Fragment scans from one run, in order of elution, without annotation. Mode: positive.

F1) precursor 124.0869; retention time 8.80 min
56.966, 0.06
79.019, 0.18
83.062, 0.03
88.024, 0.20
106.066, 0.04
122.097, 0.90
124.087, 1.00

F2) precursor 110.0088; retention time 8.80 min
69.046, 0.24
70.066, 0.21
82.066, 0.14
108.082, 1.00

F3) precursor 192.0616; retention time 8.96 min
59.050, 0.10
68.984, 0.03
82.014, 0.06
86.994, 0.07
100.025, 0.16
105.004, 0.07
110.009, 0.12
118.035, 0.05
128.019, 1.00
129.022, 0.17
130.017, 0.11
146.030, 0.24
147.033, 0.04
151.035, 0.09

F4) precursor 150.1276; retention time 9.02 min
82.015, 0.07
86.994, 0.10
89.060, 0.58
100.026, 0.24
105.004, 0.16
110.009, 0.09
118.035, 0.11
123.015, 0.05
128.021, 0.64
129.022, 0.08
134.060, 0.08
146.032, 0.16
148.114, 0.05
150.128, 1.00

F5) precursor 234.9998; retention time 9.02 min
101.060, 0.42
152.949, 0.33
170.958, 0.71
173.014, 0.09
173.082, 0.07
192.083, 0.06
193.976, 0.10
194.097, 1.00
217.110, 0.26

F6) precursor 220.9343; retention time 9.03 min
57.896, 0.05
82.021, 0.07
84.961, 0.07
87.045, 1.00
90.978, 0.11
111.970, 0.11
121.065, 0.06
134.090, 0.06
160.203, 0.06
164.085, 0.25
193.124, 0.13
206.133, 0.35

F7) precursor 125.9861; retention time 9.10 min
81.071, 0.06
84.961, 0.14
106.066, 0.04
124.078, 0.14
124.087, 1.00

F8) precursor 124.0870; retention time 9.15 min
56.966, 0.07
79.019, 0.13
83.062, 0.03
88.024, 0.18
106.067, 0.05
122.097, 0.98
124.087, 1.00

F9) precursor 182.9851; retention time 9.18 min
84.960, 1.00
98.985, 0.43
102.971, 0.21
107.087, 0.05
113.964, 0.33
120.982, 0.05
123.082, 0.14
125.988, 0.10
127.017, 0.18
131.976, 0.13
137.098, 0.05
143.999, 0.17
159.971, 0.05
165.092, 0.06

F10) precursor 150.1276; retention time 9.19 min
68.983, 0.04
82.015, 0.10
86.994, 0.08
89.060, 0.62
100.025, 0.25
105.005, 0.13
110.011, 0.05
118.035, 0.12
128.020, 0.57
129.022, 0.07
134.062, 0.07
146.032, 0.13
148.114, 0.05
150.128, 1.00

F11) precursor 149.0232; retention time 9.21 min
64.928, 0.21
73.066, 0.04
86.994, 0.05
89.060, 0.20
100.025, 0.13
105.005, 0.07
105.955, 0.07
118.036, 0.05
123.965, 1.00
124.969, 0.06
128.019, 0.37
146.032, 0.07
146.982, 0.07
149.023, 0.10

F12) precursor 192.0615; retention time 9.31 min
59.050, 0.09
82.015, 0.07
86.994, 0.07
100.025, 0.18
105.004, 0.08
110.010, 0.13
118.035, 0.05
128.019, 1.00
129.022, 0.16
130.019, 0.11
146.030, 0.20
151.035, 0.09

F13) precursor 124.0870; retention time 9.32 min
56.966, 0.05
79.019, 0.13
84.961, 0.03
88.024, 0.21
106.067, 0.05
122.097, 0.96
124.087, 1.00

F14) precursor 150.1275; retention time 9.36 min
82.014, 0.10
86.993, 0.12
89.060, 0.68
100.025, 0.31
105.004, 0.15
110.010, 0.07
118.035, 0.11
128.019, 0.62
129.023, 0.06
134.062, 0.06
135.105, 0.03
146.030, 0.17
148.114, 0.06
150.128, 1.00

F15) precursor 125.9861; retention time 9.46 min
81.071, 0.11
84.046, 0.03
84.961, 0.10
99.082, 0.03
106.066, 0.03
124.041, 0.05
124.078, 0.17
124.087, 1.00

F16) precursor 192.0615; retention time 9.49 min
59.050, 0.08
82.015, 0.06
86.994, 0.07
100.025, 0.16
105.004, 0.08
110.009, 0.11
118.035, 0.05
128.019, 1.00
129.022, 0.16
130.017, 0.11
146.030, 0.22
147.033, 0.04
151.035, 0.09

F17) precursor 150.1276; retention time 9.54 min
68.984, 0.04
82.015, 0.06
86.993, 0.09
89.060, 0.53
100.025, 0.26
105.005, 0.14
110.011, 0.05
118.037, 0.09
128.019, 0.58
129.021, 0.06
134.062, 0.06
146.030, 0.13
148.114, 0.05
150.128, 1.00

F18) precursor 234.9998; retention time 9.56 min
101.060, 0.52
138.067, 0.08
147.069, 0.17
152.949, 0.48
155.071, 0.09
162.091, 0.81
170.958, 0.59
192.083, 0.11
194.099, 1.00
194.120, 0.42
217.111, 0.31
221.143, 0.14

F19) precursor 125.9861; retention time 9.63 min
81.071, 0.05
84.961, 0.09
106.066, 0.05
109.077, 0.03
124.078, 0.18
124.087, 1.00

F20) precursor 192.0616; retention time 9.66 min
59.050, 0.09
82.014, 0.06
86.994, 0.08
100.025, 0.15
105.004, 0.07
110.010, 0.12
118.035, 0.05
128.019, 1.00
129.021, 0.15
130.019, 0.11
146.030, 0.20
147.031, 0.04
151.035, 0.10

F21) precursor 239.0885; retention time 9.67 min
89.061, 0.11
109.103, 0.04
151.077, 0.11
164.086, 0.12
178.104, 0.05
179.094, 0.04
179.109, 0.14
193.125, 0.25
194.099, 0.11
206.133, 0.28
221.154, 1.00
222.157, 0.18
237.105, 0.08
239.092, 0.11

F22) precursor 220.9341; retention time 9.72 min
63.938, 0.05
84.961, 0.09
87.045, 1.00
90.978, 0.33
111.969, 0.11
151.078, 0.09
164.085, 0.10
174.908, 0.07
191.110, 0.11
193.125, 0.11
206.133, 0.16
209.981, 0.08

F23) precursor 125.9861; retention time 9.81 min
81.071, 0.03
84.961, 0.04
124.078, 0.19
124.087, 1.00

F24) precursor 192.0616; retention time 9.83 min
59.050, 0.08
68.984, 0.03
82.014, 0.06
86.993, 0.08
100.025, 0.17
105.004, 0.08
110.009, 0.12
118.037, 0.05
128.019, 1.00
129.020, 0.16
130.017, 0.11
146.030, 0.21
147.033, 0.04
151.035, 0.10

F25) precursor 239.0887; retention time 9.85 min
89.061, 0.04
151.077, 0.08
164.083, 0.16
179.107, 0.16
193.123, 0.21
194.100, 0.14
195.102, 0.04
206.130, 0.27
207.137, 0.04
221.122, 0.04
221.154, 1.00
222.157, 0.19
237.106, 0.05
239.093, 0.12

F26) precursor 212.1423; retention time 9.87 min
84.960, 0.52
86.957, 0.05
87.045, 0.04
88.076, 0.37
88.953, 1.00
95.087, 0.05
102.972, 0.10
106.965, 0.18
125.988, 0.05
129.981, 0.11
135.118, 0.04
143.998, 0.13
147.990, 0.24
212.143, 0.74

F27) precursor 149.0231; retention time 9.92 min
64.928, 0.21
82.015, 0.05
86.994, 0.07
89.060, 0.24
100.025, 0.18
105.005, 0.06
118.037, 0.07
123.965, 1.00
124.969, 0.06
128.019, 0.41
135.106, 0.05
146.030, 0.08
146.982, 0.06
149.026, 0.09

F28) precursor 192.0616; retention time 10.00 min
59.050, 0.08
82.015, 0.05
86.993, 0.08
100.025, 0.17
105.004, 0.08
110.009, 0.12
118.035, 0.05
128.020, 1.00
129.022, 0.15
130.017, 0.11
146.030, 0.22
147.031, 0.04
148.029, 0.03
151.035, 0.10

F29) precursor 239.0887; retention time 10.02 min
87.045, 0.04
89.061, 0.04
151.077, 0.10
164.085, 0.15
179.107, 0.19
193.123, 0.22
194.096, 0.17
195.102, 0.04
206.130, 0.26
221.133, 0.06
221.154, 1.00
222.161, 0.20
237.106, 0.11
239.092, 0.14

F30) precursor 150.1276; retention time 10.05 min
82.015, 0.07
86.993, 0.11
89.060, 0.50
90.064, 0.02
100.025, 0.24
105.004, 0.11
110.010, 0.05
118.035, 0.09
128.019, 0.57
129.022, 0.06
134.060, 0.08
146.030, 0.14
148.114, 0.04
150.128, 1.00

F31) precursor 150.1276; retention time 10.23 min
82.015, 0.05
86.994, 0.07
89.060, 0.42
100.025, 0.21
105.005, 0.13
110.010, 0.05
118.035, 0.09
123.015, 0.04
128.019, 0.56
129.022, 0.05
134.062, 0.07
146.030, 0.15
148.113, 0.02
150.128, 1.00

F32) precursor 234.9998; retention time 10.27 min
101.060, 0.46
111.986, 0.07
135.081, 0.07
141.107, 0.07
152.949, 0.35
170.958, 0.70
172.979, 0.09
173.014, 0.07
178.148, 0.08
191.025, 0.07
192.083, 0.14
194.097, 1.00
217.110, 0.14
231.773, 0.07

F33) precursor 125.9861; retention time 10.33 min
84.961, 0.04
124.078, 0.13
124.087, 1.00

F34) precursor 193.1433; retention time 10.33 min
59.050, 0.10
82.015, 0.07
86.993, 0.08
100.025, 0.19
102.023, 0.04
105.004, 0.09
110.009, 0.14
118.035, 0.06
128.019, 1.00
129.022, 0.21
130.017, 0.24
146.030, 0.23
148.029, 0.05
151.035, 0.10

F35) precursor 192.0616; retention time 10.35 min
59.050, 0.08
68.984, 0.04
82.015, 0.06
86.994, 0.08
100.025, 0.17
105.004, 0.08
110.010, 0.14
118.035, 0.05
128.020, 1.00
129.022, 0.16
130.019, 0.12
146.030, 0.23
147.031, 0.04
151.035, 0.09

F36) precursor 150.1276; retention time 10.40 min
68.983, 0.02
82.015, 0.08
86.994, 0.08
89.060, 0.42
100.025, 0.23
105.004, 0.14
110.010, 0.04
118.037, 0.09
128.019, 0.52
129.023, 0.06
134.062, 0.06
146.030, 0.13
148.114, 0.05
150.128, 1.00

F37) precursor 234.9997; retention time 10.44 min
50.902, 0.05
59.923, 0.05
63.943, 0.05
101.061, 0.44
108.896, 0.06
152.947, 0.62
170.958, 1.00
192.083, 0.09
194.096, 0.70
217.110, 0.15

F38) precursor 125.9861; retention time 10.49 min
81.071, 0.05
84.961, 0.09
106.067, 0.04
109.078, 0.03
124.078, 0.15
124.087, 1.00

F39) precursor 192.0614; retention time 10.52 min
59.050, 0.08
82.014, 0.06
86.994, 0.08
100.025, 0.16
105.004, 0.09
110.009, 0.13
118.035, 0.06
128.019, 1.00
129.020, 0.16
130.017, 0.10
146.030, 0.24
147.033, 0.04
151.035, 0.11

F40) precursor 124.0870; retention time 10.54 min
56.966, 0.07
79.019, 0.15
88.024, 0.18
97.030, 0.04
106.067, 0.05
122.097, 1.00
124.087, 0.94

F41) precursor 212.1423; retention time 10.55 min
84.960, 0.57
86.957, 0.05
88.076, 0.29
88.953, 1.00
95.087, 0.03
102.972, 0.09
106.964, 0.20
124.975, 0.03
125.988, 0.11
129.980, 0.09
143.998, 0.11
147.990, 0.23
171.151, 0.04
212.143, 0.82

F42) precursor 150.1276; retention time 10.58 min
82.015, 0.06
86.993, 0.08
89.060, 0.47
100.025, 0.27
105.004, 0.11
110.010, 0.06
118.035, 0.07
128.020, 0.48
129.022, 0.04
134.062, 0.06
135.106, 0.02
146.030, 0.10
148.114, 0.05
150.128, 1.00

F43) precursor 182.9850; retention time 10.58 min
56.966, 0.07
72.939, 0.05
84.960, 1.00
95.087, 0.09
98.985, 0.59
102.972, 0.21
113.965, 0.33
123.081, 0.13
125.061, 0.05
125.988, 0.16
127.017, 0.22
131.976, 0.08
143.999, 0.29
167.109, 0.06

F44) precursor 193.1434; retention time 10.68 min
59.050, 0.08
82.014, 0.06
86.994, 0.08
89.060, 0.05
100.025, 0.17
105.004, 0.07
110.010, 0.12
118.035, 0.05
128.019, 1.00
129.022, 0.18
130.019, 0.18
146.032, 0.20
147.031, 0.04
151.035, 0.10

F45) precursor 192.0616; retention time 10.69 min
59.050, 0.08
68.984, 0.03
82.014, 0.05
86.994, 0.07
100.025, 0.17
105.004, 0.08
110.010, 0.13
118.035, 0.06
128.019, 1.00
129.020, 0.16
130.017, 0.11
146.030, 0.22
147.033, 0.04
151.035, 0.11

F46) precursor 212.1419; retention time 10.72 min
84.960, 0.52
86.957, 0.04
88.072, 0.05
88.076, 0.31
88.953, 1.00
102.972, 0.05
106.965, 0.12
125.988, 0.04
129.980, 0.05
143.999, 0.13
147.992, 0.15
169.068, 0.05
171.151, 0.05
212.144, 0.79

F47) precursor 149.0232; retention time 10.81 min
64.928, 0.25
82.015, 0.06
86.994, 0.08
89.060, 0.26
100.025, 0.18
105.005, 0.05
105.955, 0.06
118.037, 0.07
123.965, 1.00
128.019, 0.43
135.106, 0.05
146.032, 0.09
146.982, 0.11
149.024, 0.11

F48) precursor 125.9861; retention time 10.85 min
81.071, 0.05
84.961, 0.04
92.118, 0.04
106.066, 0.05
124.078, 0.19
124.089, 1.00

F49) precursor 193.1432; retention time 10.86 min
59.050, 0.08
82.014, 0.06
86.994, 0.08
100.025, 0.17
105.004, 0.08
110.010, 0.14
118.035, 0.06
128.019, 1.00
129.020, 0.18
130.018, 0.22
146.030, 0.20
147.033, 0.04
148.029, 0.04
151.035, 0.09

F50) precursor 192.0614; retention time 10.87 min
59.050, 0.08
68.984, 0.03
82.015, 0.07
86.994, 0.08
100.025, 0.16
105.004, 0.08
110.010, 0.13
118.035, 0.05
128.019, 1.00
129.022, 0.18
130.019, 0.10
146.030, 0.24
147.033, 0.03
151.035, 0.10

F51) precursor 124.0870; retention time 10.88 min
56.966, 0.05
79.019, 0.13
88.024, 0.13
122.097, 0.99
124.087, 1.00

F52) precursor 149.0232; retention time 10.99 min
64.928, 0.22
89.060, 0.24
100.025, 0.15
105.005, 0.06
118.036, 0.06
123.965, 1.00
124.970, 0.06
128.019, 0.32
134.062, 0.06
135.106, 0.05
146.030, 0.10
146.982, 0.07
147.093, 0.05
149.024, 0.10

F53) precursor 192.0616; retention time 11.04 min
59.050, 0.10
68.984, 0.04
82.014, 0.08
86.994, 0.11
100.025, 0.22
105.004, 0.11
110.009, 0.12
118.035, 0.05
128.019, 1.00
129.021, 0.17
130.017, 0.10
146.030, 0.24
147.033, 0.04
151.035, 0.10

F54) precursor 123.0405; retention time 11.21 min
79.019, 0.79
79.055, 0.41
83.062, 0.89
88.025, 0.99
106.067, 1.00

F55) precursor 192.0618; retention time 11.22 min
59.050, 0.11
68.983, 0.05
82.014, 0.08
86.994, 0.11
100.025, 0.25
105.004, 0.13
110.009, 0.14
118.035, 0.09
128.019, 1.00
129.020, 0.18
130.017, 0.12
146.030, 0.21
147.033, 0.03
151.035, 0.13

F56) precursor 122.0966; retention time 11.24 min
88.024, 0.01
122.097, 1.00

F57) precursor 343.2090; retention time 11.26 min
89.061, 0.15
92.114, 0.05
92.119, 0.12
95.088, 0.05
239.057, 0.05
240.235, 0.22
301.143, 0.08
343.209, 1.00

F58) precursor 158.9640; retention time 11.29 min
72.046, 0.07
72.082, 0.07
90.977, 1.00
95.087, 0.05

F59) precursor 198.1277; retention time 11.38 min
72.046, 0.03
74.097, 0.86
81.071, 0.04
83.087, 0.04
90.977, 0.32
100.076, 0.24
158.157, 0.08
198.128, 1.00

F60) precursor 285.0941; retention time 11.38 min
57.071, 0.03
92.116, 0.12
239.055, 0.04
253.072, 0.52
254.074, 0.05
267.088, 0.13
268.092, 1.00
268.266, 0.07
269.100, 0.20
270.092, 0.03
285.095, 0.64

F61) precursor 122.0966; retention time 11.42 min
122.074, 0.01
122.097, 1.00

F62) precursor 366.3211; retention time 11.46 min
71.050, 0.04
89.060, 0.66
92.117, 0.16
103.069, 0.03
133.087, 0.08
151.097, 1.00
152.102, 0.04
366.321, 0.07

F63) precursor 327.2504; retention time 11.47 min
67.055, 0.04
86.058, 0.04
92.116, 0.14
95.050, 0.07
98.985, 1.00
107.050, 0.04
123.010, 0.04
276.207, 0.04
293.214, 0.07
327.251, 0.79

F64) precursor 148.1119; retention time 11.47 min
64.928, 0.22
105.954, 0.08
123.965, 1.00
135.106, 0.04
148.112, 0.37

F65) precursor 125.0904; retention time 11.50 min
83.061, 0.22
123.083, 0.13
123.093, 1.00
123.101, 0.59
125.091, 0.50

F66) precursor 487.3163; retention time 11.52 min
162.091, 0.14
176.071, 0.18
190.086, 0.15
191.094, 0.14
193.076, 0.08
207.089, 0.23
208.097, 0.69
218.118, 0.29
221.154, 0.52
222.161, 0.07
233.141, 0.09
238.180, 0.25
250.144, 1.00
251.147, 0.20

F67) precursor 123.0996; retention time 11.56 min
83.061, 0.21
92.118, 0.05
123.101, 1.00

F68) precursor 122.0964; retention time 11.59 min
122.097, 1.00

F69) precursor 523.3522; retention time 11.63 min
92.115, 0.06
151.075, 0.21
164.083, 0.31
179.107, 0.21
180.113, 0.04
184.891, 0.04
191.109, 0.11
193.125, 0.33
206.130, 0.51
221.121, 0.04
221.154, 0.91
222.160, 0.12
223.052, 0.03
523.354, 1.00

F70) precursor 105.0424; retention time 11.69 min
64.017, 1.00
92.117, 0.11
103.132, 0.36

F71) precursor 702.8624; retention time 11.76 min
90.977, 1.00
91.059, 0.06
92.116, 0.06
102.925, 0.04
130.905, 0.05
133.087, 0.05
158.964, 0.50
198.048, 0.06
226.952, 0.91
297.301, 0.06
362.932, 0.32
430.921, 0.12
690.336, 0.07

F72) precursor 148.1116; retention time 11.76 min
64.928, 0.22
105.955, 0.05
123.965, 1.00
135.106, 0.03
148.112, 0.36

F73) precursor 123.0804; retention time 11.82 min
83.061, 0.46
123.082, 1.00

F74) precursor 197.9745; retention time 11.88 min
62.983, 0.06
74.097, 0.28
90.977, 1.00
100.076, 0.09
129.989, 0.06

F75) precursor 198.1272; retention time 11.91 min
62.983, 0.05
74.097, 0.35
90.977, 1.00
100.076, 0.12
129.989, 0.04
198.128, 0.89

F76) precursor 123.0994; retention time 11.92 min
83.061, 0.39
123.101, 1.00

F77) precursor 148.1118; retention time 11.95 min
64.928, 0.22
105.954, 0.07
123.965, 1.00
135.104, 0.05
148.112, 0.52

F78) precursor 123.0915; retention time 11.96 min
83.061, 0.16
123.093, 1.00

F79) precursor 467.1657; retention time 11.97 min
89.061, 0.15
92.115, 0.04
133.087, 0.04
142.940, 0.12
211.208, 0.05
239.151, 0.09
283.178, 0.10
399.131, 0.06
399.179, 1.00
400.191, 0.17

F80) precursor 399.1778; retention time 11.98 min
57.071, 0.14
95.017, 0.07
101.097, 0.06
199.076, 0.13
296.295, 1.00
297.298, 0.25
299.167, 0.09
397.325, 0.17
399.179, 0.30

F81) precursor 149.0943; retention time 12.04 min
67.030, 1.00
68.033, 0.03
68.050, 0.04
107.061, 0.08
108.069, 0.29
149.094, 0.05

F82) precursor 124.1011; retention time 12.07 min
82.053, 1.00
83.057, 0.06
83.062, 0.34
84.057, 0.03
122.073, 0.05

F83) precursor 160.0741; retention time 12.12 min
66.035, 0.03
68.050, 0.32
79.030, 0.48
93.045, 0.31
120.056, 1.00
121.065, 0.09
138.066, 0.06

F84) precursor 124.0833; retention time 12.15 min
82.053, 1.00
83.057, 0.04
83.061, 0.13
84.056, 0.03
124.087, 0.78

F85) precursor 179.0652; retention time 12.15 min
68.050, 0.04
95.061, 0.21
120.056, 0.04
137.082, 1.00
138.086, 0.07
161.082, 0.03

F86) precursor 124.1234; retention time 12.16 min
82.053, 1.00
83.057, 0.06
83.061, 0.12
84.056, 0.08

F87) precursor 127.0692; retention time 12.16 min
83.061, 0.35
84.056, 1.00
85.060, 0.04
125.083, 0.03
125.091, 0.19

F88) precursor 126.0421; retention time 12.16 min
82.054, 0.04
83.057, 0.07
83.062, 0.25
84.056, 0.42
124.087, 1.00

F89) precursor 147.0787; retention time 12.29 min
67.030, 1.00
105.045, 0.06
107.061, 0.04
108.069, 0.14
147.079, 0.12

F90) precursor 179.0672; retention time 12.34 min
68.050, 0.05
95.061, 0.23
120.056, 0.04
137.082, 1.00
138.086, 0.07
161.082, 0.04

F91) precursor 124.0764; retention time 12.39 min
82.053, 1.00
83.056, 0.05
83.061, 0.09
84.056, 0.11

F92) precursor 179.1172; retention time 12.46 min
68.050, 0.05
95.061, 0.22
120.056, 0.04
137.082, 1.00
138.086, 0.07
161.082, 0.06

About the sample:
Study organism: Law enforcement seizures, Powder
This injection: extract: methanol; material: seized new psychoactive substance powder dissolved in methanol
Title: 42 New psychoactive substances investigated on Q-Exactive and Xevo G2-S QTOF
